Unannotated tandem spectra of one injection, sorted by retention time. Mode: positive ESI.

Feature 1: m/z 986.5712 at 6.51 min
{"mz_values": [98.0593, 120.0802, 126.0544, 141.1014, 167.1174, 169.0966, 169.1329, 183.1485, 195.1122, 197.1277, 211.1436, 266.1849, 268.1652, 294.1812, 308.1968, 313.1546, 337.2227, 344.1959, 365.2177, 379.2709, 407.2658, 415.2337, 450.3077, 462.2681, 464.2779, 478.3021, 509.2752, 533.3430, 561.3381, 580.3141, 674.4241, 708.4036, 776.4338, 821.4919, 873.4849, 986.5692],
 "intensity_values": [59, 114, 52, 43, 55, 52, 366, 217, 57, 255, 209, 37, 248, 297, 106, 225, 122, 128, 882, 57, 81, 45, 152, 82, 42, 565, 379, 56, 87, 122, 124, 61, 75, 166, 260, 999]}

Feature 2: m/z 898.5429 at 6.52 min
{"mz_values": [125.0707, 159.0917, 183.1127, 201.1232, 254.1499, 256.1443, 272.1608, 284.1395, 286.1763, 287.1391, 304.1657, 357.2496, 367.2336, 385.2450, 399.2611, 401.2187, 462.2678, 470.3341, 480.3168, 498.3279, 514.3022],
 "intensity_values": [114, 53, 177, 48, 549, 248, 53, 465, 127, 138, 145, 142, 49, 320, 126, 999, 59, 69, 64, 248, 41]}

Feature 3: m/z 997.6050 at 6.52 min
{"mz_values": [146.0445, 159.1166, 174.0755, 209.1324, 213.1645, 225.1641, 227.1431, 253.1591, 253.1952, 255.2107, 271.2061, 273.2218, 283.2425, 293.2269, 301.2539, 307.2392, 317.2264, 319.2415, 328.1921, 335.2366, 337.2524, 353.2462, 410.2694, 428.2797, 446.2902, 462.2669, 463.2712, 464.2994, 480.2799, 482.3101],
 "intensity_values": [52, 44, 51, 69, 49, 40, 107, 98, 294, 930, 132, 112, 147, 94, 44, 42, 210, 91, 45, 999, 209, 101, 908, 560, 419, 578, 59, 468, 139, 719]}

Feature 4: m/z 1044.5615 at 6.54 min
{"mz_values": [126.0222, 148.0041, 227.1183, 229.1552, 255.1131, 283.1084, 319.2427, 337.2525, 338.2566, 380.1615, 395.2563, 413.2665, 462.2668, 463.2698, 464.2685, 480.2771, 481.2801, 484.2449, 485.2467, 493.2430, 502.2585, 511.2543, 520.2690, 521.2715, 538.2789, 539.2830, 540.2809, 947.4809, 948.4833],
 "intensity_values": [58, 72, 257, 196, 999, 440, 50, 142, 80, 238, 40, 47, 371, 204, 98, 69, 42, 58, 51, 42, 68, 70, 60, 41, 147, 107, 54, 52, 56]}

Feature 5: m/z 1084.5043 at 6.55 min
{"mz_values": [500.1576, 515.1821, 533.1920, 536.1788, 551.2024],
 "intensity_values": [41, 171, 498, 47, 999]}

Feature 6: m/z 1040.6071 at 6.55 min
{"mz_values": [126.0217, 209.1324, 227.1433, 319.2424, 337.2526, 338.2560, 462.2671, 463.2705, 480.2775, 481.2813, 498.2884, 499.2903, 516.2986],
 "intensity_values": [60, 41, 56, 113, 300, 74, 999, 315, 326, 83, 214, 59, 78]}

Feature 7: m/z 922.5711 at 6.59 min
{"mz_values": [126.0215, 208.0636, 209.1321, 227.1430, 319.2419, 337.2523, 462.2669, 480.2771, 498.2874],
 "intensity_values": [82, 50, 42, 50, 110, 323, 999, 209, 77]}

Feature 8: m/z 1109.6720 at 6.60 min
{"mz_values": [106.8623, 125.0715, 126.0224, 228.1354, 256.1455, 258.1595, 273.2053, 284.1406, 290.2063, 337.2545, 353.1804, 370.2129, 383.2106, 385.8292, 462.2693, 466.2536, 511.2676, 534.5776, 594.3174, 639.3273, 752.4159, 865.4963, 883.5062, 978.5789, 1104.4972, 1109.6819],
 "intensity_values": [55, 73, 93, 106, 474, 95, 93, 999, 105, 125, 90, 116, 264, 87, 354, 117, 414, 97, 100, 348, 281, 314, 792, 282, 98, 268]}

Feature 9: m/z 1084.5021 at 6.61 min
{"mz_values": [500.1575, 515.1830, 533.1923, 536.1790, 551.2028],
 "intensity_values": [45, 168, 509, 49, 999]}

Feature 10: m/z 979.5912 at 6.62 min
{"mz_values": [209.1326, 227.1427, 235.1481, 253.1584, 317.2264, 335.2365, 337.2519, 353.2467, 410.2693, 428.2793, 446.2899, 462.2672, 463.2711, 464.2949],
 "intensity_values": [54, 92, 45, 120, 166, 999, 66, 84, 652, 275, 232, 179, 89, 164]}

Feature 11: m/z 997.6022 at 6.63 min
{"mz_values": [126.0220, 199.1485, 209.1330, 213.1641, 227.1433, 227.1797, 253.1956, 307.2426, 319.2425, 335.2371, 337.2528, 410.2699, 428.2802, 446.2904, 462.2673, 464.3004, 480.2775, 482.3106, 498.2883],
 "intensity_values": [70, 45, 42, 57, 64, 42, 50, 130, 114, 88, 295, 120, 938, 278, 999, 147, 253, 176, 94]}

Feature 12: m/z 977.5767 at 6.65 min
{"mz_values": [126.0214, 208.0631, 227.1422, 319.2408, 337.2516, 351.2309, 425.2753, 444.2737, 462.2674, 480.2764, 498.2858],
 "intensity_values": [73, 46, 53, 116, 286, 49, 127, 62, 999, 206, 82]}

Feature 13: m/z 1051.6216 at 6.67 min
{"mz_values": [126.0218, 148.0038, 208.0639, 209.1324, 227.1430, 319.2422, 320.2453, 337.2525, 338.2559, 339.2594, 395.2567, 413.2672, 462.2671, 463.2704, 464.2685, 465.2688, 480.2773, 481.2806, 482.2789, 483.2798, 484.2481, 498.2875, 499.2910, 500.2133, 500.2902, 501.2147, 501.2912, 502.2596, 516.2988, 517.3013, 518.3005, 520.2700, 538.2795, 539.2836, 554.2476, 1034.5823],
 "intensity_values": [114, 58, 53, 65, 78, 136, 93, 419, 331, 78, 63, 64, 999, 897, 640, 431, 306, 242, 195, 132, 82, 211, 181, 152, 134, 59, 89, 75, 77, 85, 51, 100, 259, 95, 45, 78]}

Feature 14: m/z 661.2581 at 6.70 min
{"mz_values": [84.0805, 166.1223, 194.1171, 362.2438, 489.1631, 490.1707, 505.1939, 515.1792, 533.1889, 551.2001, 554.1877, 569.2108],
 "intensity_values": [43, 88, 86, 56, 69, 313, 142, 123, 999, 915, 194, 991]}

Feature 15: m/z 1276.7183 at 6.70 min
{"mz_values": [169.0969, 169.1334, 197.1282, 294.1816, 324.1557, 395.1935, 407.2661, 462.2674, 494.2979, 551.3187, 636.4068, 664.4025, 769.4449, 1050.6176],
 "intensity_values": [47, 53, 49, 144, 94, 85, 157, 77, 69, 41, 81, 120, 999, 68]}

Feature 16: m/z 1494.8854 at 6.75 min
{"mz_values": [319.2419, 335.2366, 337.2523, 353.2471, 446.2899, 462.2671, 464.3002, 480.2772, 498.2878, 516.2983, 1031.5863],
 "intensity_values": [86, 50, 251, 41, 79, 999, 130, 303, 221, 73, 69]}

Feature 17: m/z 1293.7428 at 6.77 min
{"mz_values": [294.1821, 324.1565, 395.1941, 407.2667, 494.2977, 508.2760, 636.4067, 664.4024, 769.4448, 1050.6147],
 "intensity_values": [128, 83, 95, 129, 74, 50, 61, 132, 999, 87]}

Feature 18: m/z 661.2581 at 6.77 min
{"mz_values": [84.0805, 86.0962, 317.0386, 489.1629, 490.1702, 500.1549, 505.1936, 515.1782, 533.1884, 551.1992, 554.1868, 569.2101],
 "intensity_values": [50, 65, 41, 101, 277, 45, 138, 131, 938, 862, 208, 999]}

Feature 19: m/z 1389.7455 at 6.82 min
{"mz_values": [141.1020, 169.0976, 213.0702, 241.0649, 254.1864, 282.1829, 294.1829, 340.1320, 407.2660, 437.1862, 494.2974, 508.2220, 551.3188, 621.3079, 636.4038, 664.4017, 769.4451, 1050.6157],
 "intensity_values": [48, 117, 40, 106, 61, 75, 147, 76, 87, 65, 71, 119, 56, 102, 66, 121, 999, 92]}

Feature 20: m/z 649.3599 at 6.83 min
{"mz_values": [84.0804, 178.1586, 220.0964, 377.3279, 513.3429, 649.3593],
 "intensity_values": [174, 95, 51, 759, 999, 533]}

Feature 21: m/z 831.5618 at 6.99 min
{"mz_values": [159.0914, 203.1215, 229.0964, 231.1158, 270.1491, 272.1759, 286.1401, 287.1433, 287.1765, 288.1357, 369.2431, 373.2259, 387.2523, 399.2243, 427.2668, 485.3153, 500.2967, 501.3033, 512.3116, 513.3080],
 "intensity_values": [79, 55, 46, 41, 137, 43, 53, 46, 137, 40, 226, 53, 59, 69, 999, 43, 57, 109, 53, 44]}

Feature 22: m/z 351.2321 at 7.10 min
{"mz_values": [67.0542, 81.0698, 83.0855, 91.0541, 93.0699, 95.0855, 105.0698, 107.0855, 109.1012, 119.0855, 121.1012, 131.0856, 143.0857, 145.1014, 147.1168, 155.0856, 157.1013, 159.1170, 169.1014, 171.1172, 183.1171, 195.1171, 197.1328, 199.1484, 209.1329, 211.1486, 223.1488, 237.1387, 237.1649, 241.1230, 243.1388, 251.1800, 269.1547, 305.2272, 333.2215, 351.2275],
 "intensity_values": [200, 326, 179, 172, 294, 491, 278, 230, 230, 243, 170, 224, 197, 317, 208, 195, 242, 917, 259, 234, 289, 512, 452, 609, 486, 534, 440, 275, 173, 185, 471, 199, 180, 999, 264, 759]}

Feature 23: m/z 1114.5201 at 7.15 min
{"mz_values": [428.2056, 443.2263, 498.2443, 558.2661, 559.2697, 579.2417],
 "intensity_values": [49, 842, 96, 324, 66, 999]}

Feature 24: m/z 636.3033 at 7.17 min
{"mz_values": [84.0805, 129.1020, 198.1601, 235.1082, 258.1127, 265.1186, 277.1551, 285.1242, 286.1078, 303.1344, 304.1187, 321.1449, 369.1817, 372.1922, 386.2086, 396.1929, 413.2194, 485.2039, 500.2872, 549.2347, 567.2465, 636.3059],
 "intensity_values": [999, 185, 55, 48, 76, 67, 58, 59, 87, 821, 41, 90, 90, 59, 399, 90, 426, 87, 125, 258, 92, 77]}

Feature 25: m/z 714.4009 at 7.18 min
{"mz_values": [227.0413, 228.0488, 244.0451, 245.0520, 266.0658, 267.0379, 267.0732, 271.0683, 284.0769, 285.0843, 332.1502, 348.1469, 349.1533, 350.1609, 366.1575, 367.1643, 384.1757, 385.1757, 398.1477, 399.1554, 438.1795, 478.2112],
 "intensity_values": [95, 50, 65, 485, 174, 49, 999, 52, 132, 174, 147, 168, 646, 78, 177, 705, 82, 791, 68, 89, 102, 58]}

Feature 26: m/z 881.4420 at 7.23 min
{"mz_values": [533.1920, 534.1968, 551.2027, 552.2076, 570.2182],
 "intensity_values": [65, 380, 156, 999, 114]}

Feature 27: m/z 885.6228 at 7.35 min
{"mz_values": [319.2425, 337.2528, 355.2635, 366.2787, 412.2852, 430.2956, 448.3057, 466.3157],
 "intensity_values": [125, 230, 43, 44, 394, 999, 141, 154]}

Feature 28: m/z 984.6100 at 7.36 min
{"mz_values": [158.0805, 227.1424, 319.2416, 337.2523, 355.2632, 409.2062, 412.2853, 425.2018, 430.2959, 437.2018, 448.3061, 455.2112, 457.1917, 465.1958, 466.3160, 481.1925, 483.2066, 484.2140, 501.2172, 502.2250, 519.2241, 519.2852, 520.2356, 948.5146, 966.5269],
 "intensity_values": [40, 41, 128, 229, 49, 49, 437, 63, 999, 119, 114, 84, 63, 73, 115, 48, 772, 50, 817, 74, 205, 187, 81, 44, 101]}

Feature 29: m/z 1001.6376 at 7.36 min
{"mz_values": [319.2430, 337.2528, 367.3010, 385.3107, 403.3221, 412.2855, 430.2958, 448.3055, 456.3680, 466.3160],
 "intensity_values": [83, 196, 40, 162, 91, 377, 999, 176, 50, 311]}

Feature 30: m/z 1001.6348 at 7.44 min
{"mz_values": [158.0806, 319.2419, 337.2523, 385.3109, 412.2851, 430.2953, 448.3060, 466.3154],
 "intensity_values": [45, 107, 320, 73, 999, 580, 292, 460]}

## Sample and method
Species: Burkholderia
Instrument: Orbitrap ID-X
This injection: medium: 2S4G; extract: butanol; method: Orbitrap ID-X LC-MS/MS
Title: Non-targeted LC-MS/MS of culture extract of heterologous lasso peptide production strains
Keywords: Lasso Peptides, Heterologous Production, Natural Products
